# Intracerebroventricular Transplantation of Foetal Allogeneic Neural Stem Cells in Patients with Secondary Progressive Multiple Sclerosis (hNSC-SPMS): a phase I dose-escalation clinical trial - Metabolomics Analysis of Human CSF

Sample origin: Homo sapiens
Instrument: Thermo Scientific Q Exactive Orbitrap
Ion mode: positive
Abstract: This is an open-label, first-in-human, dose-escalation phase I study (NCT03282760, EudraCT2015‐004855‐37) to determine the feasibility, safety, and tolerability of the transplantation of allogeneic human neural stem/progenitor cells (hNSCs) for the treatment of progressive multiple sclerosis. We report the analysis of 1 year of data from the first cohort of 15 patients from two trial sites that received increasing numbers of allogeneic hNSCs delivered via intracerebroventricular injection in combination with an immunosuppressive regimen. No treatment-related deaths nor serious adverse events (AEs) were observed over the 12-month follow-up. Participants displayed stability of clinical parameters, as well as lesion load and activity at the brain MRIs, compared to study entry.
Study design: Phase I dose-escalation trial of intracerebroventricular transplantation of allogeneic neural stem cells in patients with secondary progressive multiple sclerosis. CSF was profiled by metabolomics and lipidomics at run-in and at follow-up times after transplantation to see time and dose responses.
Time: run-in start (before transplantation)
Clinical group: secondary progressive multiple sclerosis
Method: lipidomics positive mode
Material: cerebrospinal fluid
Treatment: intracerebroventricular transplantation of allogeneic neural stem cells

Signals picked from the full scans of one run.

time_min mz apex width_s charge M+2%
0.30 680.7003 2.7e5 9 - -
0.30 496.9294 2.6e5 10 - -
0.30 704.7445 2.3e5 7 - -
0.30 780.7558 2.3e5 7 - -
0.30 332.9231 2.2e5 9 - -
0.30 434.8034 2.1e5 7 - -
0.30 518.8042 2.1e5 7 - -
0.30 498.9263 2.1e5 9 - -
0.30 506.8252 2.0e5 12 - -
0.30 922.7150 2.0e5 7 - -
0.30 886.8040 2.0e5 9 - -
0.30 946.7595 2.0e5 6 - -
0.30 646.7858 1.8e5 7 - -
0.30 924.7122 1.8e5 7 - -
0.30 542.8485 1.8e5 9 - -
0.30 578.9323 1.6e5 7 - -
0.30 600.8068 1.6e5 6 - -
0.30 187.0578 1.6e5 9 - -
0.30 516.8074 1.5e5 6 - -
0.30 588.8276 1.5e5 7 - -
0.30 622.8535 1.3e5 7 - -
0.30 183.0741 1.3e5 7 - -
0.32 487.1093 2.7e5 22 - -
0.32 606.7968 2.7e5 12 - -
0.32 912.8451 2.7e5 9 - -
0.32 520.9740 2.5e5 12 - -
0.32 210.0502 2.5e5 12 - -
0.32 692.8775 2.4e5 10 - -
0.32 400.8896 2.4e5 12 - -
0.32 154.0587 2.4e5 10 - -
0.32 312.9882 2.2e5 12 - -
0.32 482.8670 2.1e5 12 - -
0.32 152.0221 2.0e5 7 - -
0.32 832.8391 2.0e5 9 - -
0.32 970.8039 1.9e5 7 - -
0.32 176.0658 1.9e5 10 - -
0.32 528.7884 1.9e5 11 - -
0.32 910.8479 1.9e5 9 - -
0.32 484.8640 1.8e5 10 - -
0.32 402.8867 1.8e5 11 - -
0.32 748.7560 1.7e5 10 - -
0.32 540.8514 1.7e5 10 - -
0.32 306.8234 1.7e5 12 - -
0.32 277.1048 1.5e5 12 - -
0.32 586.7471 1.2e5 7 - -
0.34 690.7975 2.8e5 10 - -
0.34 564.8956 2.7e5 11 - -
0.34 552.9159 2.5e5 11 - -
0.34 484.8900 2.3e5 12 - -
0.34 207.0144 2.3e5 9 - -
0.34 273.0433 2.2e5 11 - -
0.34 386.8293 2.2e5 14 - -
0.34 389.0406 2.1e5 10 - -
0.34 506.9119 2.0e5 11 - -
0.34 774.8810 1.9e5 9 - -
0.34 232.1033 1.7e5 6 - -
0.34 552.8328 1.6e5 5 - -
0.34 566.8930 1.5e5 10 - -
0.34 510.9454 1.4e5 5 - -
0.34 413.0051 1.3e5 12 - -
0.34 470.8299 1.3e5 5 - -
0.34 495.0083 1.2e5 7 - -
0.36 762.9318 2.8e5 5 - -
0.36 368.9464 2.6e5 14 - -
0.36 231.6633 2.3e5 6 - -
0.36 508.9349 2.1e5 6 - -
0.36 670.9410 2.1e5 5 - -
0.36 616.9923 2.0e5 5 - -
0.36 902.8936 2.0e5 4 - -
0.36 254.9827 2.0e5 13 - -
0.36 426.9307 1.8e5 6 - -
0.36 530.8724 1.7e5 6 - -
0.36 452.9860 1.7e5 5 - -
0.36 530.9563 1.6e5 6 - -
0.36 844.9352 1.5e5 5 - -
0.36 200.0406 1.2e5 9 - -
0.38 554.9169 2.7e5 5 - -
0.38 554.9431 2.7e5 5 - -
0.38 561.1287 2.7e5 21 - -
0.38 472.9398 2.5e5 5 - -
0.38 702.8913 2.4e5 5 - -
0.38 805.0419 2.3e5 6 - -
0.38 500.9917 2.3e5 6 - -
0.38 694.9838 2.3e5 6 - -
0.38 418.9886 2.2e5 6 - -
0.38 390.9365 2.2e5 5 - -
0.38 184.9772 2.0e5 6 - -
0.38 784.8950 1.9e5 5 - -
0.38 286.8600 1.9e5 6 - -
0.38 366.8663 1.8e5 6 - -
0.38 612.9010 1.7e5 5 - -
0.38 664.9974 1.6e5 8 - -
0.38 395.0275 1.5e5 6 - -
0.38 322.9703 1.4e5 6 - -
0.40 726.9351 2.6e5 6 - -
0.40 355.0281 2.3e5 5 - -
0.40 222.1464 2.2e5 5 - -
0.40 582.9946 2.1e5 6 - -
0.40 341.0502 1.9e5 5 - -
0.40 808.9383 1.8e5 5 - -
0.40 423.2136 1.4e5 8 - -
0.40 406.9676 1.2e5 4 - -
0.40 328.9984 9.7e4 5 - -
0.42 191.0766 2.3e5 10 - -
0.42 236.1618 2.0e5 6 - -
0.42 441.2244 1.8e5 9 - -
0.42 341.0335 1.8e5 5 - -
0.42 399.1775 1.6e5 9 - -
0.42 334.2349 1.4e5 6 - -
0.42 264.1932 1.3e5 5 - -
0.42 286.9963 1.3e5 10 - -
0.42 413.2658 1.2e5 14 - -
0.42 412.0936 8.8e4 15 - -
0.42 489.2246 8.0e4 5 - -
0.42 397.1409 7.8e4 5 - -
0.42 204.9932 7.8e4 20 - -
0.44 501.0861 2.7e5 14 1 28
0.44 298.1777 2.6e5 6 - -
0.44 352.9679 1.2e5 8 - -
0.44 649.1234 9.9e4 14 1 -
0.44 266.1512 7.1e4 10 - -
0.44 214.1800 4.8e4 5 - -
0.46 413.0903 7.2e4 9 - -
0.46 427.0678 5.5e4 14 - -
0.46 293.9989 4.6e4 8 - -
0.46 330.9566 3.4e4 13 - -
0.48 397.2006 2.1e5 4 - -
0.48 295.1172 1.9e5 5 - -
0.48 135.0803 1.3e5 5 - -
0.48 434.2439 1.2e5 4 - -
0.48 516.9739 7.5e4 19 - -
0.48 163.0751 6.8e4 5 - -
0.48 211.1691 6.5e4 9 - -
0.48 680.9792 6.3e4 14 - -
0.48 193.1585 6.1e4 10 - -
0.48 598.9769 5.9e4 19 1 -
0.48 488.3001 5.8e4 5 - -
0.48 762.9821 5.3e4 14 - -
0.48 696.9568 3.8e4 14 - -
0.48 165.0007 3.7e4 27 - -
0.48 175.1479 3.6e4 6 - -
0.48 332.2198 3.1e4 15 - -
0.51 657.0183 1.9e5 17 1 -
0.51 590.9926 1.3e5 19 - -
0.51 739.0209 1.2e5 14 1 -
0.51 461.2723 8.3e4 8 - -
0.51 222.0050 7.4e4 49 - -
0.51 821.0237 6.3e4 13 - -
0.51 844.9847 4.3e4 9 - -
0.51 507.0943 4.0e4 17 - -
0.51 272.0172 3.9e4 14 - -
0.51 778.9589 3.4e4 8 - -
0.53 575.0156 2.6e5 20 - -
0.53 508.9900 2.1e5 28 - -
0.53 672.9952 9.2e4 15 - -
0.53 754.9980 4.9e4 14 - -
0.53 699.0074 3.6e4 9 - -
0.53 156.0767 2.7e4 8 - -
0.55 353.0696 1.3e5 8 - -
0.55 412.0116 9.9e4 29 - -
0.55 262.1775 8.2e4 6 - -
0.55 278.1726 5.3e4 8 - -
0.55 192.1382 4.8e4 5 - -
0.55 289.9804 2.5e4 8 - -
0.55 368.9994 2.5e4 10 - -
0.57 617.0044 4.9e4 15 - -
0.59 452.9978 8.5e4 24 - -
0.59 241.1408 7.7e4 6 - -
0.59 535.0014 5.4e4 19 - -
0.59 370.9951 4.9e4 24 - -
0.59 577.0141 3.9e4 19 - -
0.59 489.0706 2.8e4 12 - -
0.59 445.9580 2.0e4 9 - -
0.61 206.0273 1.0e5 47 - -
0.61 576.0178 7.2e4 18 - -
0.61 225.1483 6.3e4 10 - -
0.61 183.0115 6.3e4 42 - -
0.61 415.0523 3.7e4 8 - -
0.61 837.0014 2.5e4 8 - -
0.61 280.9541 2.1e4 33 - -
0.63 426.9869 1.8e5 33 1 -
0.63 288.9919 1.4e5 37 - -
0.63 355.0280 1.1e5 8 - -
0.63 341.0505 6.4e4 9 - -
0.63 363.9548 5.6e4 41 - -
0.63 435.0548 4.7e4 6 - -
0.63 442.2276 2.5e4 9 - -
0.63 293.2097 2.2e4 14 - -
0.66 397.1805 2.2e5 5 1 -
0.66 413.1545 1.2e5 5 - -
0.66 407.1012 6.4e4 5 - -
0.66 415.1512 5.3e4 9 - -
0.66 811.3837 4.9e4 8 - -
0.66 457.1982 4.1e4 14 - -
0.66 369.2621 3.3e4 22 - -
0.66 487.2798 3.3e4 6 - -
0.66 466.9800 2.7e4 14 - -
0.68 345.0465 1.3e5 8 1 19
0.68 279.0298 8.5e4 8 - -
0.68 348.9898 5.4e4 6 - -
0.68 327.0076 5.2e4 5 - -
0.68 367.0410 5.0e4 8 - -
0.68 367.0284 4.8e4 8 - -
0.68 301.0116 4.8e4 8 - -
0.68 287.0345 4.7e4 5 - -
0.68 350.9874 4.5e4 5 - -
0.68 276.1934 4.4e4 9 - -
0.68 140.0681 2.1e4 10 - -
0.70 339.0425 7.6e4 10 - -
0.70 360.9581 4.9e4 36 - -
0.70 361.0238 4.2e4 6 - -
0.70 568.9989 2.9e4 31 - -
0.72 553.0212 3.2e4 35 - -
0.74 229.0188 2.0e5 8 - -
0.74 398.0834 8.2e4 8 - -
0.74 419.0777 6.5e4 5 - -
0.74 180.9783 6.4e4 70 - -
0.74 270.0678 5.7e4 6 - -
0.74 191.0003 5.5e4 6 - -
0.74 441.0595 5.3e4 5 - -
0.74 271.0653 4.9e4 5 - -
0.74 268.0893 4.6e4 5 - -
0.74 209.1534 4.4e4 15 - -
0.76 228.0210 2.6e5 8 - -
0.76 283.0474 2.6e5 9 - -
0.76 271.0480 2.4e5 8 - -
0.76 333.1185 2.0e5 6 - -
0.76 266.0691 1.9e5 8 - -
0.76 249.0575 1.9e5 8 - -
0.76 284.1207 1.9e5 8 - -
0.76 285.1173 1.7e5 8 - -
0.76 397.0830 1.6e5 6 - -
0.76 338.1082 1.6e5 8 - -
0.76 250.0555 1.6e5 8 - -
0.76 331.1054 1.4e5 9 - -
0.76 209.0113 1.4e5 6 - -
0.76 329.1262 1.4e5 8 - -
0.76 230.0004 1.4e5 8 - -
0.76 137.7188 1.4e5 6 - -
0.76 334.1157 1.4e5 6 - -
0.76 251.0367 1.4e5 8 - -
0.76 230.9806 1.3e5 8 - -
0.76 265.0893 1.2e5 6 - -
0.76 252.0347 1.1e5 8 - -
0.76 230.9981 1.1e5 8 - -
0.76 286.0989 1.1e5 9 - -
0.76 302.0572 1.0e5 8 - -
0.76 375.0301 9.9e4 6 - -
0.76 210.9907 9.8e4 9 - -
0.76 266.0868 9.6e4 9 - -
0.76 253.9964 9.0e4 5 - -
0.76 253.0160 8.3e4 8 - -
0.76 268.9786 8.2e4 8 - -
0.76 287.0967 7.3e4 9 - -
0.76 192.9795 6.6e4 8 - -
0.76 288.0785 6.5e4 6 - -
0.76 419.0651 6.4e4 6 - -
0.76 254.0140 6.3e4 6 - -
0.76 247.0114 6.0e4 5 - -
0.76 359.1188 6.0e4 8 - -
0.76 399.0800 5.7e4 5 - -
0.76 208.0316 5.6e4 6 - -
0.76 284.0293 5.3e4 6 - -
0.76 523.0495 5.1e4 5 - -
0.76 166.0544 4.4e4 57 - -
0.76 179.8765 4.3e4 6 - -
0.76 290.0584 3.4e4 6 - -
0.76 303.0555 3.0e4 5 - -
0.76 593.1572 2.5e4 28 - -
0.76 211.1440 2.2e4 28 - -
0.76 151.0241 2.0e4 21 - -
0.76 289.9933 2.0e4 14 - -
0.78 310.2357 5.0e4 15 - -
0.78 237.1846 2.0e4 15 - -
0.78 146.1175 2.0e4 26 - -
0.80 397.2007 2.6e5 8 1 -
0.80 295.1174 2.2e5 8 - -
0.80 846.4408 1.9e5 5 1 -
0.80 519.1966 1.8e5 8 1 -
0.80 488.2999 1.3e5 8 1 -
0.80 516.3318 9.1e4 6 1 -
0.80 455.2531 9.0e4 5 - -
0.80 529.2910 8.0e4 9 - -
0.80 288.2529 6.7e4 6 - -
0.80 471.0183 6.5e4 45 - -
0.80 515.2750 4.1e4 6 - -
0.80 365.1362 3.9e4 8 - -
0.80 277.1065 3.6e4 9 - -
0.80 391.0125 3.1e4 31 - -
0.80 154.0974 2.9e4 37 - -
0.80 611.1663 2.8e4 27 - -
0.80 279.1222 2.7e4 5 - -
0.80 220.9710 2.7e4 21 - -
0.80 543.3067 2.1e4 6 - -
0.82 446.2531 1.9e5 9 1 -
0.82 135.0803 1.3e5 8 - -
0.82 183.0614 1.1e5 62 - -
0.82 490.2798 6.8e4 11 - -
0.82 504.2960 6.5e4 8 - -
0.82 431.0040 6.1e4 33 - -
0.82 255.1929 5.5e4 5 - -
0.82 133.0649 3.8e4 6 - -
0.82 362.9568 3.1e4 41 - -
0.82 140.9857 2.4e4 27 - -
0.85 513.0065 4.0e4 32 - -
0.85 251.1276 2.5e4 10 - -
0.85 168.1021 2.5e4 27 - -
0.85 528.9832 1.9e4 14 - -
0.85 185.1284 1.8e4 18 - -
0.87 142.0349 2.3e5 65 1 16
0.87 389.0153 9.6e4 33 - -
0.87 404.9929 6.5e4 55 - -
0.87 206.0773 6.3e4 49 - -
0.87 486.9954 5.8e4 35 - -
0.87 281.9518 4.7e4 42 - -
0.87 347.0047 2.7e4 21 - -
0.87 182.0317 2.6e4 33 - -
0.87 304.2997 2.4e4 13 - -
0.87 595.0099 2.4e4 23 - -
0.87 158.1175 2.2e4 35 - -
0.87 206.9889 2.1e4 17 - -
0.87 446.9809 2.1e4 17 - -
0.87 521.1834 1.9e4 19 - -
0.87 155.1178 1.8e4 19 - -
0.89 241.0858 1.3e5 64 - -
0.89 160.0454 5.0e4 57 - -
0.89 199.0389 4.5e4 56 - -
0.89 249.1848 4.0e4 5 - -
0.89 243.1189 2.6e4 28 - -
0.89 172.1694 2.4e4 8 - -
0.89 569.1923 2.1e4 21 - -
0.89 249.0083 1.9e4 8 - -
0.89 316.2248 1.9e4 12 - -
0.89 635.1484 1.6e4 8 - -
0.91 335.1253 1.2e5 9 1 -
0.91 202.0560 4.7e4 36 - -
0.91 182.0663 2.0e4 17 - -
0.93 241.0359 5.8e4 66 - -
0.93 198.9889 5.5e4 42 - -
0.93 278.1728 2.9e4 8 - -
0.93 160.0819 1.6e4 10 - -
0.95 158.0124 1.2e5 61 - -
0.95 179.0763 6.4e4 56 - -
0.95 200.2009 5.0e4 7 - -
0.95 353.0695 4.7e4 13 - -
0.95 415.1505 3.0e4 10 - -
0.95 226.1801 1.8e4 12 - -
0.95 406.2720 1.8e4 8 - -
0.95 218.0329 1.6e4 16 - -
0.97 486.0949 6.7e4 7 - -
0.97 387.1929 3.9e4 5 - -
0.97 363.1562 2.7e4 19 - -
0.97 381.1670 2.5e4 17 - -
0.97 225.0718 1.6e4 12 - -
1.00 301.1410 1.5e5 8 1 -
1.00 318.2405 8.0e4 10 - -
1.00 209.0810 3.0e4 16 - -
1.00 354.3113 2.2e4 7 - -
1.00 325.2013 2.1e4 7 - -
1.00 176.0231 1.7e4 10 - -
1.02 349.0004 6.8e4 51 - -
1.02 489.2246 4.1e4 37 - -
1.02 204.0900 4.0e4 60 - -
1.02 505.1986 3.7e4 14 - -
1.02 457.1985 3.3e4 16 - -
1.02 487.1881 2.0e4 10 - -
1.02 364.0163 1.9e4 17 - -
1.02 743.2392 1.8e4 10 - -
1.02 341.0008 1.7e4 19 - -
1.02 218.1753 1.6e4 8 - -
1.04 301.2848 3.9e4 7 - -
1.04 313.2354 2.5e4 5 - -
1.04 319.0551 2.3e4 14 - -
1.04 375.0305 2.2e4 7 - -
1.04 300.0240 2.1e4 16 - -
1.04 338.9674 1.8e4 8 - -
1.06 413.0730 2.4e5 13 1 16
1.06 429.0472 8.4e4 10 1 -
1.06 244.1030 7.4e4 71 - -
1.06 383.0475 2.7e4 18 - -
1.06 286.0786 2.6e4 21 - -
1.06 184.0567 2.5e4 26 - -
1.06 346.1260 2.4e4 19 - -
1.06 265.1681 2.3e4 21 - -
1.06 437.2726 2.2e4 13 - -
1.06 369.0670 2.0e4 10 - -
1.06 424.2173 1.7e4 13 - -
1.08 487.0919 2.0e5 8 1 22
1.08 397.1807 1.4e5 7 - -
1.08 297.2036 1.2e5 5 - -
1.08 503.0657 1.0e5 7 1 31
1.08 413.1546 5.5e4 8 - -
1.08 465.1099 5.5e4 7 - -
1.08 448.0996 4.1e4 8 - -
1.08 487.2803 3.3e4 12 - -
1.08 379.1306 3.1e4 17 - -
1.08 290.2689 2.6e4 16 - -
1.08 439.1874 2.4e4 13 - -
1.08 364.9787 2.3e4 21 - -
1.08 360.0575 2.3e4 7 - -
